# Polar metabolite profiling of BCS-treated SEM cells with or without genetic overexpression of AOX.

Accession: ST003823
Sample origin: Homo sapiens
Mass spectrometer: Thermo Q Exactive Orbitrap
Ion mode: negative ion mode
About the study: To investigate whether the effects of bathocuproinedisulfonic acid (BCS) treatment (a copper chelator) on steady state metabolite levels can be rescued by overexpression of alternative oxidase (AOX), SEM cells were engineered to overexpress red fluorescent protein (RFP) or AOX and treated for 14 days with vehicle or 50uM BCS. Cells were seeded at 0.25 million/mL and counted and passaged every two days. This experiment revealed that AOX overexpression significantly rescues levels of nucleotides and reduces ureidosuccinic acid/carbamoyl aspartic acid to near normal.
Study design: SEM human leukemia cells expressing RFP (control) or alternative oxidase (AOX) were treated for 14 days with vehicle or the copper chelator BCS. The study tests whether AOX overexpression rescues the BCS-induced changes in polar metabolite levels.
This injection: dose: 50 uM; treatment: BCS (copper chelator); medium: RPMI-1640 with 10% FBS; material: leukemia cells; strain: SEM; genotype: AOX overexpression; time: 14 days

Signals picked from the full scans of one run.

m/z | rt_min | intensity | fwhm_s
405.027 | 8.38 | 1.3e5 | 7
247.994 | 8.38 | 1.1e5 | 15
157.050 | 8.38 | 1.0e5 | 35
131.023 | 8.38 | 1.0e5 | 12
423.005 | 8.38 | 9.8e4 | 9
405.047 | 8.38 | 9.6e4 | 16
366.068 | 8.38 | 9.2e4 | 22
437.030 | 8.38 | 8.1e4 | 12
244.985 | 8.38 | 7.6e4 | 3
293.051 | 8.38 | 7.6e4 | 8
242.176 | 8.38 | 7.2e4 | 36
294.009 | 8.38 | 6.4e4 | 5
425.003 | 8.38 | 5.7e4 | 11
88.004 | 8.40 | 1.1e6 | 12
381.031 | 8.40 | 3.3e5 | 35
100.040 | 8.40 | 1.4e5 | 14
404.044 | 8.40 | 1.4e5 | 8
358.039 | 8.40 | 1.2e5 | 8
372.971 | 8.40 | 1.2e5 | 16
179.020 | 8.40 | 1.1e5 | 14
183.012 | 8.40 | 8.0e4 | 29
441.015 | 8.40 | 7.7e4 | 6
213.186 | 8.40 | 6.2e4 | 6
297.022 | 8.40 | 6.2e4 | 6
406.043 | 8.42 | 2.4e5 | 23
143.071 | 8.43 | 1.3e5 | 32
193.008 | 8.43 | 1.1e5 | 33
392.064 | 8.43 | 9.0e4 | 14
235.170 | 8.43 | 8.2e4 | 35
502.979 | 8.43 | 5.6e4 | 5
136.004 | 8.43 | 5.6e4 | 14
403.061 | 8.45 | 1.3e5 | 9
408.060 | 8.45 | 1.2e6 | 11
304.067 | 8.45 | 4.6e5 | 12
351.037 | 8.45 | 4.6e5 | 3
380.064 | 8.45 | 4.3e5 | 3
408.046 | 8.45 | 4.0e5 | 14
426.069 | 8.45 | 3.7e5 | 3
397.043 | 8.45 | 3.3e5 | 8
427.053 | 8.45 | 3.3e5 | 11
